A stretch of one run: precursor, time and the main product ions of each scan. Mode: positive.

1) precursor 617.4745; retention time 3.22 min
219.1742,274|220.1774,232|221.1788,70|341.2333,105
359.2437,68|383.2807,70|384.1890,63|401.2932,69
443.2634,83|443.3344,64|559.4661,66|573.4505,229
577.4719,92|599.4054,248|599.4630,999|602.3534,956
602.4772,168|617.4681,360

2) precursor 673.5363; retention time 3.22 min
220.1785,25|329.2424,242|339.2495,139|367.2826,32
443.3413,29|573.4498,52|577.4758,25|599.4091,79
599.4606,205|602.3544,207|602.4886,20|617.4671,95
619.3271,130|619.4884,999|673.5317,114

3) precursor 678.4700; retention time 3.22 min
184.0728,150|329.2415,399|339.2483,91|367.2805,74
573.4539,45|577.4777,30|599.4084,42|599.4630,200
602.3550,192|602.4790,32|617.1845,56|617.4725,119
619.3317,140|619.4158,25|619.4871,999|631.5159,36
673.5312,118|678.4645,508

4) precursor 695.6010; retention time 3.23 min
184.0727,310|329.2421,357|339.2517,85|351.3075,805
367.2834,64|573.4460,59|599.3949,43|599.4647,237
602.3549,194|602.4781,37|617.1730,37|617.4740,166
618.1787,35|619.3307,176|619.4879,999|673.5300,225
678.4651,818|695.6031,230

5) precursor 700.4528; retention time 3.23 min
184.0733,137|329.2409,191|339.2500,66|351.3071,999
367.2799,63|599.4615,166|602.3521,163|617.1813,49
617.4816,139|619.3303,111|619.4890,747|641.3688,54
659.2906,48|673.5313,190|678.4677,560|695.3871,53
695.6002,174|700.4473,183

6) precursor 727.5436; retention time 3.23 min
327.2176,75|329.2423,100|341.2336,85|351.3062,542
383.2488,70|443.2667,194|599.4602,109|602.3576,84
607.4974,151|617.4731,70|619.4841,552|641.3719,60
667.5137,999|673.5361,102|678.4692,344|695.5986,132
700.4536,162|727.5475,101

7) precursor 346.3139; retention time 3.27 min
57.0716,98|58.0752,38|71.0871,44|81.0735,31
199.1724,35|253.2482,37|254.2506,83|254.2631,55
263.1038,25|285.9973,26|293.2122,26|302.0267,37
304.2273,44|305.2437,61|311.1869,27|328.2917,999
329.0930,49|329.2018,28

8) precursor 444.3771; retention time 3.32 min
59.0622,367|301.1414,32|327.2902,28|341.2397,38
342.2396,82|360.2503,29|367.2822,999|413.2666,466
431.1771,65|431.3502,32|431.3812,112|444.3773,123

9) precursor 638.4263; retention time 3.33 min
59.0625,835|301.1421,63|327.2235,35|341.2336,46
342.2369,128|360.2515,78|367.2825,999|384.2496,50
384.2737,50|402.2949,45|413.2660,502|431.1727,61
431.2174,28|431.3823,143|444.3056,38|444.3776,275
593.3553,34|638.4264,456

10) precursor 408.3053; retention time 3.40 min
149.0231,999|167.0338,150|191.0702,37|209.0811,34
236.1615,54|250.1773,80|266.1720,27|279.1590,72
317.2827,67|334.3109,100|362.3035,23|391.2843,320
408.3089,48

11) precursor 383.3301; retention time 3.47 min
121.0277,205|121.1009,183|130.9290,47|149.0209,999
383.3257,244

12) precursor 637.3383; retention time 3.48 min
149.0236,23|165.0286,34|184.0732,293|341.2520,23
353.1863,86|369.3326,27|383.3304,232|425.3215,319
525.1741,38|534.3722,37|534.3928,54|552.2311,25
552.3998,999|581.2457,26|637.3341,456

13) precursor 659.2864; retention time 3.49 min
184.0740,121|297.1236,25|353.1870,73|383.3288,111
393.0820,29|425.3207,178|534.3837,62|552.2410,56
552.4006,689|581.2748,92|637.3233,999|637.4008,30
637.5007,28|637.5493,32|659.2877,539

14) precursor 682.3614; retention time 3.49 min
184.0723,37|353.1861,63|383.3309,53|425.3224,80
534.3954,23|552.2274,19|552.4017,312|552.4378,20
581.2764,88|637.3369,747|637.4467,19|637.5416,28
659.2887,876|659.3911,31|659.4457,23|677.2947,39
682.3623,999

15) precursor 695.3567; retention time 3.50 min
59.0622,97|353.1877,56|383.3292,36|425.3240,37
534.3900,38|552.4023,204|580.5377,20|581.2762,105
637.3375,707|659.2956,594|665.3338,34|677.2880,22
682.3647,999|695.3587,624

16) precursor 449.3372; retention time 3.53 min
59.0627,722|149.0227,999|167.0339,209|191.0685,53
209.0799,92|261.1549,28|279.1588,135|363.2502,72
391.2809,578|391.3151,34|403.3739,61|436.3406,360
436.3914,32|449.3363,90

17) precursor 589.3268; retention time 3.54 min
59.0624,713|149.0251,442|167.0311,282|191.0674,91
209.0809,162|279.1560,332|363.1741,126|391.2832,999
436.3411,748|449.3318,280|449.3602,84|463.3342,85
463.3676,85|475.3211,144|478.3607,115|478.3932,732
492.4110,146|589.3232,720

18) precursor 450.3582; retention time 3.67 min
59.0626,835|60.0656,79|60.0827,131|149.0224,54
149.0585,74|151.0943,20|315.1500,20|332.1974,39
332.2908,999|347.3118,29|391.2894,25|415.3607,44
433.3571,29

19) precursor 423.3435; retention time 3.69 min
149.0361,19|157.1009,34|163.1513,25|247.2519,18
365.3292,65|383.0239,31|383.3039,599|383.3263,738
423.3416,999

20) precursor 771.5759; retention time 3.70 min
381.2964,999|383.3185,42|413.2644,695|423.3424,58
739.6052,106|771.5714,92

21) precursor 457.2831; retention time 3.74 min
249.2557,26|267.2686,171|285.2771,65|298.3094,231
327.3241,33|341.2341,34|341.3049,999|359.2489,25
359.3149,583|365.3211,83|376.3422,82|401.2245,23
457.2800,66

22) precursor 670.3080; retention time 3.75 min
267.2657,135|285.2764,65|298.3093,250|341.2378,102
341.3047,999|359.2464,101|359.3160,537|365.3218,83
376.3393,104|401.2180,58|415.2917,42|457.2833,171
457.3543,77|541.1553,76|597.2195,148|653.2843,735
653.3759,65|670.3068,110

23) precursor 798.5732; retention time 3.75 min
149.0230,275|167.0344,89|184.0733,222|279.1586,100
298.3098,62|341.3048,315|359.3161,172|365.3221,48
391.2844,999|457.2840,79|541.1591,55|597.2204,135
653.2814,493|653.3615,48|670.3043,86|762.5416,37
780.5522,611|798.5665,325

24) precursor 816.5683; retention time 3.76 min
149.0235,70|167.0338,36|184.0727,363|279.1588,50
341.3056,71|359.3172,44|391.2846,589|457.2848,20
541.1585,16|597.2202,42|653.2822,162|653.3618,19
670.3022,31|670.4702,14|762.5441,28|780.5518,470
798.5599,441|816.5719,999

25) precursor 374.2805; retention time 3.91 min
292.9920,20|301.2872,54|310.3088,298|319.2988,241
336.3263,523|341.0926,82|358.3073,999|358.3607,46
374.2777,42

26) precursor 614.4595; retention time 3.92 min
133.0635,77|177.0900,472|275.2706,24|301.2869,26
310.3094,194|319.2979,176|319.3177,31|336.3250,365
341.0863,49|358.3069,809|358.3638,43|374.2865,60
374.3517,29|381.2957,999|381.3833,238|415.2354,31
597.4976,49|614.4590,552

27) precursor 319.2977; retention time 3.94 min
149.0217,959|173.0536,197|177.0069,238|177.0563,190
195.0186,409|195.0535,259|205.0883,153|219.0519,999
219.0868,296|237.0645,270|237.1016,99|279.0920,799
279.1513,36|313.1465,152|313.3214,126|313.3307,828

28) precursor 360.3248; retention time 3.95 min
149.0257,714|163.0744,999|173.0611,99|195.0179,166
195.0587,201|209.0801,335|217.0725,138|218.0709,111
219.0535,741|219.0904,579|237.0690,462|279.0932,868
279.1513,188|313.1403,199|313.3284,820|319.1945,302
319.3111,280|343.1551,104

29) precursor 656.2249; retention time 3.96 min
149.0228,999|150.0273,71|151.0318,41|152.0314,48
167.0326,240|169.0335,31|181.0457,34|191.0692,120
209.0805,218|223.0615,23|279.1591,165|355.0737,25
371.0879,44|377.3235,37|391.2817,698|394.2948,92
394.3720,98|656.2222,781

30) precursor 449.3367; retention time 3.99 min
59.0626,999|149.0225,151|150.0261,147|151.0276,86
167.0339,31|168.0377,30|169.0371,26|210.0834,33
393.2916,101|449.3355,227

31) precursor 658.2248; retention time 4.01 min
393.2939,40|449.3350,237|581.4512,999|598.4146,46
658.2183,161

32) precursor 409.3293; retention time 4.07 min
57.0728,36|71.0868,40|121.0270,21|149.0230,999
150.0264,497|167.0338,136|168.0362,73|209.0783,27
279.1580,51|280.1624,54|312.3249,438|312.3569,28
392.2867,350|409.3265,168

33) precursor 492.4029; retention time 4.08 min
102.1284,541|149.0236,159|150.0260,82|156.1382,34
167.0342,54|174.1477,77|191.0681,39|209.0815,61
210.0849,35|280.1628,56|297.2799,209|312.3258,173
363.1685,32|392.2881,304|409.3261,107|430.2426,70
430.3892,999|492.4037,161

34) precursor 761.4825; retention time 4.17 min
179.1052,43|184.0730,301|219.1740,572|256.2645,35
326.3408,426|365.1381,28|371.3084,26|738.5005,25
738.5361,22|743.5460,84|744.4595,52|756.5529,999
761.4845,470

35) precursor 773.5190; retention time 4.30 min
184.0726,51|350.3379,28|559.4702,53|576.4932,26
750.4431,423|755.5380,84|766.4153,999|766.5364,34
773.5175,718

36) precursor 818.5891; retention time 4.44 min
184.0730,179|635.4630,7|647.5091,138|718.4999,6
759.4528,10|800.5764,182|815.9619,7|818.5872,999

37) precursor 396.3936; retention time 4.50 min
59.0626,633|303.3044,116|321.3138,135|323.3192,27
338.3412,999|340.3471,94|396.3931,25

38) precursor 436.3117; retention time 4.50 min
57.0714,25|71.0869,21|149.0225,507|167.0312,76
279.1609,64|303.3060,85|321.3144,122|338.3408,999
340.3481,104|391.2816,202|394.2906,35|396.4013,37
419.3477,22|436.3107,52

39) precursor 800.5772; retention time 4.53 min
184.0728,324|613.4774,66|737.4709,82|756.5513,570
774.5597,224|778.5365,72|782.5665,999|796.5445,451
800.5767,511

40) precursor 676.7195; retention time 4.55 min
303.3045,46|304.3081,43|321.3156,99|322.3190,98
338.3417,990|339.3458,999|360.3241,62

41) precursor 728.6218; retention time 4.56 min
149.0233,389|167.0336,130|261.1494,26|279.1585,127
303.3047,98|304.3075,112|321.3153,195|322.3180,178
338.3420,898|339.3450,891|391.2837,999|676.6763,659

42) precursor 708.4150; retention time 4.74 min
88.1136,133|643.2901,5|679.3622,122|706.1492,7
708.4135,999

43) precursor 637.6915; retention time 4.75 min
223.0515,35|271.2049,25|279.1137,36|335.1767,43
453.1220,64|509.1845,272|565.2469,179|621.3080,999

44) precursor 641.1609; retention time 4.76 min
223.0513,22|279.1142,23|453.1207,35|455.1268,21
509.1839,106|511.1899,88|512.1923,104|565.2444,54
567.2526,45|568.2550,99|621.3090,240|623.3148,98
624.3184,999

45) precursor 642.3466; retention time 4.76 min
224.0553,20|336.1795,24|337.1836,24|454.1249,21
455.1265,47|456.1302,50|510.1890,30|511.1901,134
512.1926,219|513.1979,61|567.2523,57|568.2570,166
569.2568,69|621.3057,34|623.3171,89|624.3188,999
625.3204,558|642.3456,97

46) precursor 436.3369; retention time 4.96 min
57.0720,26|71.0870,30|149.0230,999|167.0335,212
191.0692,67|209.0803,73|261.1480,20|275.1639,29
279.1586,139|391.2835,764|419.3159,204|436.3412,880

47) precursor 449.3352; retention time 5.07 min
59.0627,999|139.0758,156|149.0228,526|165.0940,79
167.0328,103|191.0691,82|209.0800,110|221.1170,62
279.1616,112|289.2878,79|307.3018,154|354.3730,531
391.2827,404|417.3694,98|419.3186,57|427.3509,177
445.3656,996|449.3383,289

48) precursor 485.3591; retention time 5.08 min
132.1353,16|149.0213,59|191.0711,16|209.0812,20
279.1589,41|284.2913,30|289.2906,62|307.3109,16
354.3750,228|391.2830,124|417.3727,39|427.3570,33
445.3653,317|445.3974,48|449.3412,77|478.3924,169
483.8234,27|485.3604,999

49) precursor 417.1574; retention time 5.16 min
147.1165,24|149.0226,88|177.0432,38|189.0136,22
195.0159,41|219.0535,78|219.0846,23|237.0590,21
237.0987,28|279.0909,163|279.1109,56|279.1466,49
301.1404,50|413.2643,999|417.1573,112

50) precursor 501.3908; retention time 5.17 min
156.1342,38|165.0902,40|174.1476,85|177.0909,81
201.1783,44|325.3097,160|391.2822,216|401.3731,97
411.3631,35|413.2643,499|417.1579,117|419.2324,43
429.3688,367|436.3402,267|458.4198,999|461.3980,725
492.3951,89|501.3921,474

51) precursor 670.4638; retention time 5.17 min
119.0856,148|156.1403,39|177.0912,95|279.1069,42
301.1378,43|325.3087,169|391.2848,251|413.2641,450
417.1608,155|429.3772,330|436.3411,136|458.4188,999
458.4592,53|461.3979,686|501.3876,616|653.4251,96
653.4496,90|670.4612,143

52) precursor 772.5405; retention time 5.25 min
132.1349,74|184.0722,652|327.2511,171|383.3270,200
453.1213,26|488.2513,27|488.3849,146|488.4239,37
490.3917,30|498.4810,168|621.3111,71|622.4748,186
681.3621,45|681.5477,670|697.5286,44|752.5182,999
752.5633,85|772.5482,514

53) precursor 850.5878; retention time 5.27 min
184.0724,96|641.5078,152|765.4979,235|784.5818,41
791.5160,21|802.5895,21|806.5651,134|820.5432,30
824.5005,30|824.5748,999|832.5805,240|850.5887,383

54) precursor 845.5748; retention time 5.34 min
184.0734,68|219.1743,32|639.4973,91|701.5587,256
763.4891,125|782.5665,34|796.5461,48|800.5786,999
804.5511,57|822.5558,784|845.5757,513

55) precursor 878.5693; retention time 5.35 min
184.0719,33|519.4960,27|601.5165,823|639.4969,39
701.5541,92|763.4870,50|782.5646,21|799.5282,25
800.5784,642|804.5548,34|822.5005,196|822.5621,202
843.5976,34|845.5763,518|858.5749,999|861.5470,88
861.6057,47|878.5737,146

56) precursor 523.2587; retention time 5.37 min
107.0470,29|115.0518,32|117.0708,19|121.0677,55
129.0652,29|131.0475,84|131.0849,226|132.1361,52
141.0700,28|144.0560,125|145.0701,92|147.0784,30
159.0212,167|159.0801,858|215.0824,145|253.1183,45
523.2569,999

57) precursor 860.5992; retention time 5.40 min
184.0728,223|262.2528,68|413.2646,33|414.2688,32
500.4842,42|518.4922,257|536.4999,39|540.4743,129
664.4672,242|723.5382,642|728.5212,999|784.5836,292
802.5956,204|842.5967,233|860.6056,672

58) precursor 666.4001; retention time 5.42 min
149.0225,128|151.0750,54|167.0333,40|167.0689,186
191.0701,43|207.1008,41|209.0819,35|279.1595,42
340.3561,146|340.3715,54|366.3725,48|391.2819,144
413.3441,44|430.3825,41|431.3504,999|448.3480,33
621.3478,454|666.3984,119

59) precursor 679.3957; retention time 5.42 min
59.0627,60|119.0856,54|184.0724,98|185.0770,20
340.3568,80|366.3696,22|385.2984,24|391.2835,33
431.3501,245|519.3683,30|621.3430,285|653.4387,999
666.3691,39|666.4003,32|670.4650,392|679.3943,289

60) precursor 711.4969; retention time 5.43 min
59.0629,40|184.0735,649|185.0766,100|698.5034,33
702.5616,999|711.4929,334

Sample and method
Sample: run type: pooled QC
Title: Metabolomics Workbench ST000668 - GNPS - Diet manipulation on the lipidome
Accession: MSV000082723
